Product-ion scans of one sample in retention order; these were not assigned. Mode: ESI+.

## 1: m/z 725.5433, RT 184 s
M/Z | 86.105 | 137.015 | 139.031 | 153.008 | 155.023 | 156.026 | 157.001 | 171.018 | 172.019 | 173.014 | 189.030 | 213.007 | 229.002 | 232.994 | 251.153 | 267.147 | 363.277 | 364.279 | 517.397
Relative | 25 | 90 | 28 | 107 | 342 | 30 | 24 | 1000 | 121 | 53 | 28 | 21 | 36 | 27 | 209 | 45 | 310 | 89 | 24

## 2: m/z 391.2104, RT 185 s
M/Z | 79.028 | 81.074 | 112.052 | 116.012 | 137.013 | 139.031 | 140.989 | 146.008 | 147.013 | 157.002 | 157.019 | 162.007 | 167.028 | 171.023 | 171.975 | 173.013 | 174.020 | 175.015 | 176.001 | 180.075 | 189.017 | 201.077 | 214.991 | 231.009 | 236.948 | 259.087 | 271.885 | 272.990 | 305.188 | 309.929 | 314.200 | 338.367 | 342.846 | 350.904 | 381.058 | 391.210
Relative | 196 | 99 | 88 | 91 | 107 | 160 | 94 | 110 | 107 | 196 | 242 | 130 | 116 | 386 | 96 | 143 | 149 | 94 | 91 | 96 | 146 | 154 | 99 | 176 | 99 | 105 | 99 | 91 | 154 | 113 | 408 | 118 | 110 | 99 | 107 | 1000

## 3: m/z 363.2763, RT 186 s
M/Z | 75.035 | 93.044 | 121.020 | 137.013 | 139.030 | 153.008 | 155.024 | 156.025 | 157.003 | 171.018 | 172.018 | 173.017 | 175.010 | 189.028
Relative | 21 | 24 | 48 | 103 | 44 | 130 | 351 | 46 | 121 | 1000 | 92 | 58 | 24 | 42

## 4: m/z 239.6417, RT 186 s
M/Z | 77.049 | 86.008 | 93.045 | 93.085 | 113.029 | 114.961 | 115.005 | 116.011 | 116.968 | 117.084 | 117.158 | 118.087 | 118.951 | 123.989 | 124.007 | 125.015 | 132.006 | 133.009 | 137.026 | 141.011 | 154.972 | 155.023 | 166.135 | 168.987 | 171.015 | 172.070 | 172.976 | 173.942 | 174.014 | 181.076 | 184.956 | 185.021 | 186.996 | 190.989 | 221.050 | 228.134
Relative | 245 | 97 | 192 | 84 | 153 | 87 | 176 | 532 | 95 | 87 | 87 | 118 | 97 | 153 | 1000 | 613 | 166 | 568 | 100 | 116 | 279 | 179 | 105 | 316 | 366 | 211 | 221 | 97 | 89 | 321 | 111 | 116 | 237 | 140 | 95 | 476

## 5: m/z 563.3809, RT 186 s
M/Z | 77.048 | 79.027 | 124.008 | 133.014 | 146.009 | 148.003 | 154.012 | 155.018 | 171.018 | 172.016 | 172.069 | 176.978 | 181.075 | 186.997 | 193.071 | 202.076 | 213.017 | 228.993 | 232.056 | 247.002 | 248.979 | 258.137 | 272.956 | 283.131 | 305.190 | 305.688 | 314.199 | 314.699 | 382.249 | 382.749 | 383.250 | 383.756 | 391.243 | 401.085 | 437.253 | 563.377
Relative | 116 | 75 | 75 | 78 | 122 | 90 | 138 | 237 | 321 | 79 | 84 | 79 | 72 | 110 | 103 | 294 | 82 | 87 | 79 | 72 | 99 | 118 | 82 | 72 | 215 | 75 | 178 | 154 | 1000 | 371 | 169 | 74 | 81 | 75 | 96 | 290

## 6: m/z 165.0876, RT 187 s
M/Z | 84.967 | 87.998 | 89.032 | 90.955 | 95.016 | 97.042 | 102.975 | 103.015 | 107.066 | 120.987 | 123.046 | 132.959 | 137.965 | 138.995 | 145.036 | 147.024 | 148.997 | 150.105 | 151.031 | 153.048 | 162.010
Relative | 1000 | 81 | 53 | 93 | 146 | 60 | 276 | 46 | 148 | 165 | 91 | 63 | 35 | 230 | 88 | 32 | 49 | 44 | 67 | 86 | 53

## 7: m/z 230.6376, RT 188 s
M/Z | 93.042 | 95.023 | 111.027 | 115.001 | 115.112 | 116.013 | 118.973 | 119.951 | 124.009 | 125.015 | 132.026 | 133.015 | 134.013 | 144.041 | 150.979 | 154.969 | 155.020 | 164.066 | 165.882 | 166.946 | 168.983 | 171.014 | 172.023 | 172.072 | 172.981 | 173.017 | 173.073 | 174.071 | 181.077 | 186.998 | 188.956 | 205.004 | 210.955 | 219.127 | 226.896 | 229.093
Relative | 142 | 201 | 113 | 337 | 113 | 91 | 129 | 100 | 340 | 285 | 117 | 1000 | 100 | 120 | 227 | 207 | 197 | 91 | 97 | 91 | 175 | 359 | 136 | 288 | 201 | 113 | 91 | 133 | 168 | 340 | 107 | 184 | 97 | 146 | 94 | 100

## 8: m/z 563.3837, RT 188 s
M/Z | 75.034 | 77.050 | 79.027 | 124.007 | 125.015 | 145.006 | 146.015 | 147.004 | 153.000 | 154.009 | 155.026 | 162.007 | 162.997 | 171.017 | 175.992 | 183.005 | 202.073 | 214.981 | 228.995 | 232.983 | 244.984 | 248.979 | 249.132 | 258.126 | 305.195 | 305.697 | 306.190 | 314.202 | 315.197 | 335.187 | 382.251 | 382.751 | 383.253 | 384.246 | 391.754 | 437.246
Relative | 141 | 99 | 182 | 144 | 163 | 105 | 217 | 169 | 163 | 225 | 249 | 219 | 102 | 387 | 108 | 140 | 330 | 105 | 192 | 132 | 103 | 131 | 123 | 112 | 293 | 152 | 222 | 257 | 122 | 153 | 1000 | 583 | 397 | 163 | 222 | 128

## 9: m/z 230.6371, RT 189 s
M/Z | 77.016 | 77.050 | 79.027 | 93.044 | 102.023 | 114.999 | 116.010 | 117.007 | 117.027 | 119.002 | 120.967 | 121.017 | 124.009 | 125.017 | 126.995 | 132.006 | 133.013 | 134.003 | 134.034 | 141.013 | 142.017 | 152.991 | 154.974 | 155.013 | 168.990 | 171.014 | 172.987 | 175.000 | 186.019 | 186.999 | 205.003 | 209.052 | 215.011 | 219.026 | 219.134 | 228.136
Relative | 120 | 207 | 171 | 267 | 131 | 219 | 633 | 171 | 120 | 108 | 151 | 135 | 1000 | 438 | 139 | 116 | 948 | 112 | 124 | 199 | 124 | 219 | 502 | 335 | 231 | 585 | 151 | 116 | 131 | 375 | 235 | 112 | 155 | 120 | 127 | 681

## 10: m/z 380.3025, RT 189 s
M/Z | 75.034 | 77.047 | 79.028 | 86.103 | 121.019 | 124.011 | 137.012 | 138.988 | 139.030 | 146.013 | 147.004 | 153.005 | 154.009 | 154.943 | 154.999 | 155.023 | 156.023 | 157.004 | 163.010 | 171.018 | 172.017 | 172.995 | 173.016 | 186.998 | 189.027 | 226.984 | 228.988 | 247.005 | 248.976 | 251.154 | 258.136 | 305.193 | 305.692 | 314.200 | 363.273 | 365.276
Relative | 77 | 110 | 44 | 43 | 40 | 48 | 156 | 61 | 74 | 53 | 56 | 158 | 114 | 42 | 85 | 389 | 48 | 58 | 45 | 1000 | 131 | 49 | 62 | 69 | 88 | 39 | 75 | 56 | 69 | 104 | 44 | 184 | 97 | 55 | 133 | 45

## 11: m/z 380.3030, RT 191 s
M/Z | 77.050 | 79.029 | 111.054 | 118.955 | 121.018 | 124.010 | 125.016 | 133.016 | 137.012 | 139.030 | 147.002 | 153.005 | 154.009 | 155.023 | 157.010 | 162.002 | 171.018 | 172.018 | 173.012 | 173.999 | 186.999 | 189.026 | 197.017 | 202.072 | 212.962 | 228.991 | 230.968 | 232.996 | 244.983 | 248.981 | 251.154 | 267.149 | 283.124 | 305.195 | 305.693 | 363.272
Relative | 42 | 118 | 38 | 36 | 74 | 46 | 46 | 81 | 102 | 94 | 56 | 134 | 48 | 396 | 70 | 55 | 1000 | 171 | 84 | 59 | 91 | 51 | 49 | 46 | 49 | 43 | 69 | 54 | 67 | 46 | 124 | 49 | 45 | 112 | 47 | 96

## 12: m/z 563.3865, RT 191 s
M/Z | 77.048 | 79.028 | 116.012 | 125.015 | 133.012 | 146.008 | 147.005 | 153.003 | 154.011 | 154.998 | 155.021 | 162.001 | 171.019 | 175.997 | 183.004 | 186.998 | 193.068 | 202.074 | 214.977 | 214.991 | 228.992 | 230.968 | 232.995 | 244.984 | 248.981 | 258.134 | 259.129 | 262.993 | 305.191 | 305.694 | 314.198 | 314.700 | 382.250 | 382.750 | 383.255 | 391.260
Relative | 185 | 190 | 110 | 250 | 146 | 248 | 128 | 188 | 158 | 123 | 208 | 137 | 718 | 107 | 184 | 139 | 160 | 177 | 104 | 96 | 194 | 142 | 124 | 255 | 142 | 152 | 118 | 106 | 409 | 293 | 355 | 110 | 1000 | 489 | 339 | 111

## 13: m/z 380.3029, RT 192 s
M/Z | 77.050 | 79.028 | 93.045 | 121.017 | 133.016 | 137.015 | 139.028 | 146.011 | 147.008 | 153.007 | 154.007 | 155.001 | 155.024 | 157.002 | 171.018 | 172.018 | 173.018 | 183.004 | 186.996 | 214.977 | 228.991 | 230.967 | 232.986 | 246.999 | 248.983 | 251.153 | 266.133 | 288.948 | 296.186 | 305.192 | 305.692 | 306.184 | 314.194 | 314.700 | 363.278 | 364.282
Relative | 87 | 82 | 50 | 74 | 77 | 88 | 93 | 57 | 45 | 184 | 56 | 63 | 531 | 140 | 1000 | 168 | 86 | 49 | 33 | 46 | 86 | 78 | 67 | 64 | 37 | 80 | 33 | 36 | 43 | 70 | 34 | 40 | 56 | 53 | 92 | 44

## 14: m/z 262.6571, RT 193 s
M/Z | 77.049 | 79.028 | 93.044 | 95.018 | 115.003 | 116.012 | 117.008 | 124.009 | 125.016 | 126.016 | 132.011 | 132.969 | 133.013 | 134.010 | 134.983 | 136.963 | 150.977 | 152.994 | 154.973 | 155.025 | 163.068 | 168.989 | 171.015 | 172.072 | 172.984 | 173.073 | 181.078 | 186.998 | 190.992 | 205.010 | 219.129 | 228.133 | 229.131 | 237.030 | 237.137 | 251.046
Relative | 207 | 193 | 132 | 93 | 194 | 508 | 73 | 708 | 719 | 89 | 70 | 68 | 1000 | 113 | 84 | 92 | 87 | 83 | 210 | 104 | 81 | 195 | 214 | 304 | 341 | 72 | 149 | 364 | 139 | 127 | 112 | 676 | 63 | 138 | 115 | 114

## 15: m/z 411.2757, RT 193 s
M/Z | 79.029 | 92.063 | 93.039 | 117.100 | 121.021 | 123.015 | 124.013 | 153.006 | 155.024 | 157.004 | 169.960 | 171.019 | 172.017 | 173.012 | 173.040 | 193.969 | 199.145 | 220.019 | 224.948 | 228.090 | 230.029 | 233.998 | 247.014 | 251.147 | 254.965 | 255.005 | 256.019 | 257.990 | 268.264 | 268.978 | 272.018 | 373.934 | 388.884 | 389.734 | 390.241 | 411.277
Relative | 44 | 39 | 62 | 44 | 67 | 38 | 44 | 84 | 230 | 130 | 38 | 1000 | 140 | 82 | 70 | 37 | 38 | 51 | 65 | 45 | 38 | 46 | 77 | 44 | 41 | 63 | 47 | 46 | 38 | 39 | 41 | 38 | 41 | 47 | 67 | 46

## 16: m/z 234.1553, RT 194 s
M/Z | 79.026 | 84.970 | 91.061 | 97.071 | 99.019 | 106.983 | 108.026 | 116.023 | 117.026 | 118.020 | 119.003 | 124.005 | 125.014 | 126.003 | 126.035 | 127.064 | 133.074 | 134.027 | 135.012 | 137.043 | 147.041 | 152.959 | 153.011 | 155.026 | 155.069 | 158.031 | 171.018 | 172.990 | 175.014 | 203.986 | 213.015 | 214.991 | 221.018 | 221.138 | 229.009 | 230.007
Relative | 189 | 115 | 119 | 119 | 111 | 96 | 207 | 204 | 1000 | 274 | 93 | 93 | 93 | 93 | 93 | 193 | 96 | 107 | 141 | 196 | 107 | 93 | 100 | 307 | 93 | 107 | 563 | 148 | 93 | 133 | 274 | 111 | 111 | 100 | 292 | 111

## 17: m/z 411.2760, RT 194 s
M/Z | 79.030 | 95.091 | 98.990 | 115.082 | 116.017 | 117.074 | 132.964 | 133.010 | 137.016 | 139.037 | 153.009 | 155.023 | 156.021 | 157.001 | 158.011 | 171.018 | 172.013 | 173.012 | 184.956 | 185.141 | 192.973 | 244.964 | 251.154 | 255.006 | 255.295 | 255.998 | 270.996 | 274.991 | 299.154 | 300.936 | 341.238 | 344.697 | 351.897 | 370.956 | 388.282 | 411.274
Relative | 81 | 56 | 44 | 42 | 47 | 43 | 41 | 43 | 86 | 41 | 82 | 159 | 50 | 210 | 44 | 1000 | 46 | 55 | 47 | 41 | 42 | 71 | 39 | 69 | 40 | 40 | 78 | 48 | 44 | 58 | 55 | 42 | 40 | 39 | 44 | 110

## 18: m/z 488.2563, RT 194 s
M/Z | 84.094 | 84.969 | 102.978 | 130.090 | 136.961 | 168.992 | 186.999 | 190.958 | 198.996 | 208.965 | 210.975 | 212.959 | 214.974 | 226.974 | 228.990 | 230.968 | 232.987 | 244.982 | 247.000 | 248.981 | 249.082 | 249.986 | 262.995 | 264.994 | 294.105 | 311.132 | 327.101 | 341.114 | 345.105 | 359.137 | 419.230 | 420.232 | 437.242 | 438.247 | 447.229 | 465.239
Relative | 112 | 306 | 137 | 121 | 105 | 139 | 226 | 164 | 199 | 221 | 130 | 180 | 199 | 203 | 525 | 466 | 194 | 441 | 461 | 317 | 139 | 112 | 361 | 107 | 119 | 112 | 379 | 169 | 262 | 144 | 637 | 192 | 1000 | 288 | 126 | 694

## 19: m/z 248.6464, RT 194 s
M/Z | 75.028 | 77.050 | 79.027 | 88.975 | 93.022 | 105.988 | 108.964 | 116.980 | 119.007 | 125.016 | 126.975 | 131.006 | 131.982 | 133.005 | 133.983 | 139.012 | 149.013 | 153.009 | 155.021 | 157.004 | 160.043 | 164.975 | 167.031 | 168.955 | 171.019 | 172.019 | 175.020 | 184.054 | 184.963 | 186.969 | 189.029 | 192.175 | 199.030 | 203.947 | 210.964 | 244.974
Relative | 100 | 119 | 319 | 219 | 122 | 109 | 131 | 119 | 109 | 273 | 109 | 115 | 97 | 125 | 97 | 192 | 103 | 334 | 602 | 365 | 222 | 125 | 149 | 103 | 1000 | 97 | 234 | 100 | 125 | 103 | 103 | 97 | 106 | 152 | 103 | 155

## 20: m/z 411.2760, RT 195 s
M/Z | 79.061 | 91.060 | 119.092 | 121.020 | 133.013 | 137.015 | 139.029 | 153.008 | 154.010 | 155.024 | 156.028 | 157.005 | 158.998 | 171.017 | 172.018 | 173.031 | 175.014 | 189.005 | 189.024 | 224.997 | 226.085 | 234.995 | 252.905 | 254.970 | 255.006 | 256.972 | 257.008 | 257.126 | 263.137 | 268.987 | 271.002 | 300.112 | 370.892 | 374.074 | 391.748 | 411.273
Relative | 48 | 102 | 43 | 110 | 49 | 76 | 82 | 223 | 46 | 531 | 46 | 333 | 69 | 1000 | 175 | 57 | 45 | 58 | 54 | 53 | 49 | 48 | 48 | 77 | 68 | 66 | 44 | 50 | 56 | 50 | 46 | 48 | 84 | 48 | 56 | 82

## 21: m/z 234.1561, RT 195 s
M/Z | 75.035 | 82.017 | 95.026 | 99.016 | 108.023 | 108.987 | 109.023 | 117.028 | 117.151 | 118.024 | 121.089 | 126.030 | 127.031 | 127.064 | 130.995 | 136.068 | 137.015 | 153.010 | 154.080 | 155.063 | 156.955 | 157.005 | 164.084 | 165.081 | 171.021 | 173.023 | 179.059 | 196.987 | 199.011 | 199.042 | 200.032 | 202.148 | 213.022 | 214.985 | 217.886 | 229.005
Relative | 185 | 96 | 89 | 140 | 312 | 116 | 116 | 1000 | 106 | 158 | 96 | 284 | 199 | 96 | 96 | 103 | 151 | 116 | 113 | 192 | 164 | 130 | 209 | 209 | 613 | 144 | 89 | 140 | 199 | 106 | 103 | 116 | 137 | 113 | 106 | 188

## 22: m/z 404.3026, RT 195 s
M/Z | 77.050 | 79.029 | 91.066 | 93.044 | 124.008 | 133.012 | 137.013 | 146.013 | 153.006 | 154.008 | 155.021 | 157.003 | 162.004 | 171.018 | 172.020 | 182.999 | 186.998 | 202.072 | 226.977 | 228.993 | 232.986 | 244.985 | 247.005 | 248.977 | 258.134 | 305.192 | 305.695 | 306.189 | 311.007 | 314.196 | 314.695 | 334.187 | 382.251 | 382.753 | 383.242 | 391.258
Relative | 141 | 92 | 74 | 112 | 101 | 175 | 139 | 87 | 147 | 199 | 372 | 95 | 108 | 1000 | 97 | 94 | 179 | 131 | 72 | 160 | 89 | 119 | 149 | 123 | 74 | 545 | 207 | 153 | 71 | 231 | 133 | 66 | 308 | 268 | 119 | 88

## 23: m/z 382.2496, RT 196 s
M/Z | 77.048 | 79.028 | 91.064 | 93.041 | 116.011 | 121.018 | 125.014 | 133.015 | 134.003 | 137.014 | 138.994 | 139.031 | 153.007 | 154.004 | 155.024 | 156.025 | 157.003 | 171.018 | 172.020 | 173.013 | 183.004 | 186.999 | 189.026 | 202.076 | 228.991 | 230.971 | 244.986 | 246.997 | 248.979 | 251.148 | 265.119 | 305.190 | 314.194 | 363.273 | 364.278 | 382.248
Relative | 55 | 87 | 27 | 43 | 32 | 78 | 27 | 56 | 37 | 106 | 26 | 77 | 137 | 34 | 361 | 45 | 96 | 1000 | 92 | 69 | 28 | 53 | 34 | 26 | 59 | 30 | 32 | 46 | 40 | 58 | 32 | 99 | 46 | 38 | 32 | 140

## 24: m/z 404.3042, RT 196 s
M/Z | 77.049 | 79.030 | 91.063 | 93.044 | 121.019 | 124.007 | 125.016 | 133.017 | 137.012 | 146.012 | 147.006 | 154.996 | 155.024 | 157.000 | 162.005 | 168.986 | 171.018 | 172.018 | 186.999 | 202.071 | 228.988 | 230.968 | 232.984 | 247.001 | 248.982 | 249.129 | 288.958 | 305.195 | 305.692 | 306.190 | 314.197 | 314.695 | 382.250 | 382.747 | 383.249 | 383.746
Relative | 177 | 114 | 116 | 241 | 164 | 173 | 162 | 176 | 134 | 240 | 130 | 150 | 530 | 136 | 203 | 159 | 1000 | 129 | 135 | 139 | 254 | 309 | 139 | 181 | 188 | 173 | 131 | 833 | 373 | 197 | 304 | 200 | 939 | 407 | 325 | 200

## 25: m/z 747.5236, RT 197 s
M/Z | 77.049 | 79.029 | 116.011 | 125.018 | 146.012 | 153.000 | 154.009 | 171.018 | 172.018 | 182.999 | 202.073 | 203.064 | 210.071 | 249.130 | 257.123 | 258.133 | 305.191 | 305.693 | 306.192 | 314.197 | 314.699 | 315.196 | 343.192 | 382.251 | 382.753 | 383.250 | 383.755 | 385.259 | 386.260 | 387.258 | 391.260 | 392.752 | 437.248 | 495.229 | 563.390 | 575.340
Relative | 46 | 63 | 58 | 43 | 38 | 58 | 37 | 117 | 36 | 47 | 107 | 37 | 38 | 41 | 38 | 95 | 346 | 94 | 68 | 141 | 79 | 38 | 52 | 645 | 393 | 268 | 144 | 1000 | 232 | 97 | 79 | 40 | 39 | 37 | 70 | 41

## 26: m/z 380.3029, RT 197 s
M/Z | 75.032 | 77.049 | 79.028 | 93.042 | 116.011 | 121.021 | 133.013 | 137.014 | 139.031 | 146.013 | 153.009 | 154.009 | 154.995 | 155.025 | 156.025 | 157.003 | 168.987 | 171.019 | 172.021 | 173.007 | 183.000 | 187.000 | 189.027 | 202.073 | 228.992 | 230.969 | 247.009 | 248.982 | 251.153 | 252.153 | 267.145 | 305.193 | 305.696 | 306.196 | 314.195 | 363.278
Relative | 41 | 48 | 55 | 40 | 62 | 127 | 81 | 163 | 66 | 45 | 151 | 66 | 58 | 478 | 46 | 120 | 55 | 1000 | 117 | 65 | 94 | 115 | 40 | 39 | 63 | 51 | 48 | 42 | 191 | 44 | 44 | 107 | 61 | 59 | 40 | 234

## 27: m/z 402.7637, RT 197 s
M/Z | 77.049 | 79.029 | 91.065 | 93.042 | 124.007 | 133.012 | 137.013 | 146.014 | 153.004 | 154.009 | 155.004 | 155.024 | 162.007 | 168.991 | 171.019 | 183.002 | 202.073 | 230.971 | 232.987 | 244.984 | 247.007 | 248.981 | 251.150 | 258.137 | 262.996 | 265.120 | 288.957 | 305.192 | 305.696 | 306.188 | 314.198 | 314.698 | 382.253 | 382.749 | 383.247 | 392.249
Relative | 254 | 275 | 191 | 190 | 145 | 172 | 216 | 242 | 421 | 282 | 154 | 589 | 296 | 120 | 1000 | 132 | 191 | 352 | 219 | 274 | 169 | 200 | 119 | 154 | 210 | 111 | 118 | 853 | 296 | 165 | 319 | 251 | 631 | 349 | 319 | 119

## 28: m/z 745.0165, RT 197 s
M/Z | 77.049 | 79.027 | 91.065 | 93.045 | 146.008 | 153.001 | 154.008 | 155.022 | 171.017 | 182.999 | 189.030 | 202.070 | 203.062 | 210.071 | 228.992 | 244.989 | 249.133 | 258.138 | 305.191 | 305.697 | 306.192 | 314.198 | 314.698 | 315.199 | 323.107 | 336.187 | 382.249 | 382.752 | 383.252 | 383.748 | 384.251 | 385.257 | 386.257 | 387.257 | 391.252 | 437.257
Relative | 113 | 72 | 73 | 55 | 77 | 55 | 154 | 87 | 191 | 114 | 56 | 122 | 63 | 83 | 83 | 55 | 195 | 248 | 382 | 136 | 75 | 218 | 71 | 65 | 60 | 61 | 1000 | 759 | 531 | 161 | 90 | 815 | 302 | 61 | 58 | 60

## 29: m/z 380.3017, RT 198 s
M/Z | 77.049 | 79.027 | 93.045 | 121.019 | 124.006 | 133.011 | 136.963 | 137.014 | 139.028 | 153.006 | 154.007 | 155.004 | 155.024 | 156.025 | 157.002 | 162.006 | 168.988 | 171.018 | 172.020 | 173.015 | 183.004 | 186.999 | 202.071 | 212.960 | 214.978 | 226.975 | 228.990 | 230.969 | 232.992 | 244.983 | 251.151 | 262.994 | 305.193 | 305.691 | 363.276 | 364.285
Relative | 127 | 76 | 32 | 34 | 48 | 32 | 39 | 145 | 50 | 137 | 31 | 57 | 305 | 53 | 97 | 52 | 41 | 1000 | 82 | 48 | 42 | 76 | 47 | 41 | 45 | 54 | 66 | 77 | 34 | 95 | 67 | 35 | 76 | 79 | 58 | 34

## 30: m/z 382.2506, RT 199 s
M/Z | 77.049 | 79.028 | 93.043 | 121.020 | 133.013 | 137.013 | 139.030 | 146.013 | 153.007 | 154.007 | 155.024 | 156.023 | 157.003 | 158.003 | 171.018 | 172.018 | 172.999 | 173.026 | 183.003 | 186.998 | 189.027 | 228.991 | 230.970 | 244.984 | 247.001 | 248.977 | 249.134 | 251.156 | 267.146 | 305.192 | 306.195 | 314.197 | 314.697 | 363.274 | 364.280 | 382.254
Relative | 68 | 48 | 69 | 52 | 47 | 151 | 48 | 49 | 226 | 43 | 432 | 50 | 105 | 32 | 1000 | 130 | 51 | 38 | 44 | 40 | 67 | 67 | 45 | 49 | 82 | 45 | 48 | 139 | 35 | 111 | 43 | 103 | 43 | 90 | 49 | 98

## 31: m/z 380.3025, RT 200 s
M/Z | 75.032 | 77.047 | 79.028 | 93.043 | 121.017 | 125.017 | 133.014 | 137.014 | 153.009 | 154.005 | 154.994 | 155.024 | 156.026 | 157.003 | 157.024 | 162.008 | 171.018 | 172.018 | 173.015 | 186.998 | 189.027 | 213.008 | 214.971 | 226.973 | 228.993 | 230.971 | 249.123 | 251.152 | 252.155 | 258.133 | 267.145 | 288.960 | 305.192 | 314.198 | 363.278 | 364.281
Relative | 36 | 59 | 55 | 78 | 94 | 53 | 54 | 163 | 155 | 50 | 44 | 369 | 50 | 72 | 60 | 36 | 1000 | 67 | 86 | 37 | 60 | 59 | 43 | 58 | 85 | 72 | 41 | 182 | 46 | 62 | 102 | 63 | 106 | 41 | 101 | 56

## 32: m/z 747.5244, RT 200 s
M/Z | 125.016 | 146.012 | 154.009 | 155.018 | 171.017 | 183.001 | 184.079 | 187.000 | 193.073 | 202.073 | 203.072 | 210.073 | 232.055 | 239.061 | 247.008 | 249.131 | 305.192 | 305.692 | 306.190 | 314.195 | 314.700 | 334.182 | 335.189 | 343.192 | 382.251 | 382.750 | 383.251 | 383.748 | 384.247 | 385.258 | 386.261 | 387.257 | 391.262 | 391.755 | 563.389 | 563.891
Relative | 46 | 66 | 57 | 29 | 73 | 37 | 56 | 28 | 30 | 39 | 38 | 67 | 33 | 35 | 33 | 70 | 202 | 163 | 88 | 135 | 104 | 36 | 31 | 50 | 764 | 529 | 281 | 90 | 64 | 1000 | 290 | 137 | 37 | 37 | 62 | 32

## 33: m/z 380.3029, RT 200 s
M/Z | 77.049 | 79.029 | 115.005 | 121.019 | 125.015 | 133.014 | 137.013 | 139.027 | 146.011 | 153.006 | 155.023 | 156.021 | 157.004 | 157.021 | 162.006 | 171.018 | 172.019 | 173.014 | 186.996 | 189.030 | 202.077 | 205.007 | 226.977 | 228.990 | 230.968 | 244.986 | 249.127 | 251.152 | 258.132 | 262.995 | 267.149 | 288.953 | 305.190 | 314.200 | 363.279 | 364.278
Relative | 177 | 64 | 58 | 49 | 35 | 90 | 137 | 35 | 79 | 137 | 393 | 33 | 96 | 49 | 100 | 1000 | 130 | 41 | 114 | 67 | 36 | 61 | 48 | 37 | 80 | 73 | 34 | 81 | 60 | 42 | 56 | 59 | 119 | 61 | 61 | 47

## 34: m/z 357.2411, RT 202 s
M/Z | 95.091 | 107.090 | 119.091 | 129.054 | 137.014 | 153.010 | 155.023 | 157.002 | 169.028 | 170.033 | 171.018 | 171.044 | 172.994 | 173.026 | 183.043 | 184.049 | 187.002 | 189.018 | 198.067 | 200.049 | 216.047 | 223.121 | 239.109 | 240.109 | 241.783 | 253.121 | 255.137 | 256.139 | 271.137 | 281.148 | 339.193 | 339.231 | 340.234 | 341.209 | 355.418 | 357.245
Relative | 69 | 61 | 73 | 142 | 99 | 88 | 271 | 182 | 172 | 78 | 444 | 103 | 62 | 73 | 109 | 64 | 52 | 52 | 139 | 183 | 53 | 46 | 68 | 46 | 49 | 47 | 233 | 79 | 245 | 48 | 54 | 1000 | 209 | 301 | 77 | 187

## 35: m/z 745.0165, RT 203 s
M/Z | 77.049 | 79.029 | 133.012 | 146.011 | 154.009 | 155.022 | 162.006 | 171.019 | 183.003 | 202.073 | 210.072 | 228.133 | 248.980 | 249.128 | 258.132 | 259.131 | 288.120 | 305.193 | 305.692 | 306.191 | 314.198 | 314.698 | 334.186 | 335.180 | 382.249 | 382.752 | 383.253 | 383.749 | 384.245 | 385.258 | 386.259 | 387.253 | 391.255 | 437.251 | 563.385 | 564.385
Relative | 96 | 126 | 61 | 107 | 118 | 83 | 50 | 184 | 63 | 90 | 91 | 53 | 54 | 185 | 122 | 51 | 59 | 404 | 193 | 135 | 249 | 118 | 55 | 50 | 987 | 647 | 348 | 132 | 74 | 1000 | 216 | 64 | 94 | 52 | 54 | 62

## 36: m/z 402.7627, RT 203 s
M/Z | 77.049 | 79.028 | 93.042 | 116.011 | 124.008 | 125.009 | 133.013 | 137.013 | 146.014 | 152.996 | 154.010 | 155.024 | 157.000 | 162.005 | 168.989 | 171.018 | 172.985 | 186.999 | 202.069 | 205.006 | 210.073 | 226.973 | 228.991 | 230.968 | 244.985 | 248.979 | 296.187 | 305.191 | 305.694 | 306.193 | 314.199 | 314.700 | 382.249 | 382.750 | 383.245 | 391.252
Relative | 228 | 302 | 111 | 105 | 124 | 96 | 167 | 131 | 150 | 138 | 131 | 363 | 117 | 285 | 128 | 1000 | 120 | 119 | 118 | 109 | 113 | 164 | 247 | 206 | 144 | 228 | 94 | 652 | 212 | 188 | 215 | 130 | 648 | 276 | 170 | 162

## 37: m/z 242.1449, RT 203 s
M/Z | 75.035 | 77.048 | 79.028 | 97.037 | 115.003 | 116.011 | 118.953 | 124.008 | 125.016 | 133.013 | 134.010 | 134.988 | 135.009 | 136.962 | 141.009 | 152.993 | 154.975 | 155.022 | 156.972 | 168.988 | 171.014 | 172.072 | 172.984 | 181.077 | 185.021 | 186.998 | 188.980 | 190.993 | 205.008 | 212.998 | 226.973 | 228.133 | 228.994 | 229.133 | 237.028 | 237.140
Relative | 130 | 204 | 137 | 68 | 269 | 328 | 72 | 1000 | 543 | 657 | 180 | 78 | 60 | 91 | 63 | 148 | 343 | 56 | 61 | 204 | 209 | 216 | 321 | 249 | 63 | 304 | 57 | 83 | 196 | 70 | 59 | 583 | 59 | 100 | 96 | 136

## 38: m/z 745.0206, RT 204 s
M/Z | 79.028 | 91.063 | 125.018 | 146.014 | 147.004 | 154.008 | 155.022 | 171.017 | 172.077 | 183.004 | 202.073 | 203.072 | 210.064 | 249.130 | 258.133 | 305.192 | 305.690 | 306.188 | 314.198 | 314.699 | 315.189 | 334.187 | 382.250 | 382.752 | 383.252 | 383.751 | 384.261 | 385.257 | 386.261 | 387.257 | 391.255 | 391.756 | 392.255 | 437.241 | 563.382 | 563.884
Relative | 47 | 42 | 40 | 82 | 39 | 128 | 123 | 193 | 52 | 72 | 136 | 38 | 52 | 100 | 77 | 470 | 174 | 102 | 299 | 130 | 62 | 47 | 1000 | 582 | 408 | 109 | 38 | 859 | 185 | 38 | 67 | 94 | 50 | 53 | 40 | 61

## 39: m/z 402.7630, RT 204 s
M/Z | 77.049 | 79.029 | 93.042 | 125.016 | 133.014 | 136.070 | 137.009 | 146.015 | 153.006 | 154.010 | 155.022 | 157.003 | 162.008 | 171.018 | 172.020 | 173.016 | 183.000 | 186.997 | 202.077 | 214.973 | 228.994 | 230.970 | 244.987 | 247.001 | 248.978 | 258.136 | 288.956 | 296.187 | 305.192 | 305.693 | 314.196 | 314.699 | 382.250 | 382.752 | 383.249 | 391.256
Relative | 289 | 256 | 141 | 218 | 146 | 131 | 136 | 152 | 307 | 190 | 434 | 211 | 122 | 1000 | 220 | 170 | 135 | 123 | 137 | 157 | 322 | 166 | 135 | 237 | 271 | 122 | 163 | 143 | 579 | 250 | 487 | 205 | 874 | 284 | 299 | 211

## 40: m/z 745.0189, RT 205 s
M/Z | 77.050 | 79.028 | 146.012 | 147.002 | 154.009 | 155.018 | 162.006 | 171.019 | 183.002 | 202.072 | 210.069 | 228.989 | 231.065 | 244.985 | 249.130 | 258.135 | 283.128 | 305.192 | 305.694 | 306.190 | 314.198 | 314.699 | 315.198 | 335.186 | 341.113 | 343.191 | 382.251 | 382.752 | 383.253 | 383.758 | 384.248 | 385.257 | 386.258 | 391.260 | 391.764 | 593.338
Relative | 58 | 73 | 153 | 50 | 152 | 47 | 67 | 189 | 88 | 79 | 52 | 69 | 63 | 82 | 116 | 133 | 48 | 416 | 198 | 68 | 174 | 77 | 47 | 58 | 51 | 50 | 1000 | 663 | 234 | 73 | 50 | 839 | 181 | 135 | 83 | 62

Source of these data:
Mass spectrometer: impact
Sample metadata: method: aqueous extract, LC-MS positive; run type: blank
Project: Leishmania major ear infection Apr 2017
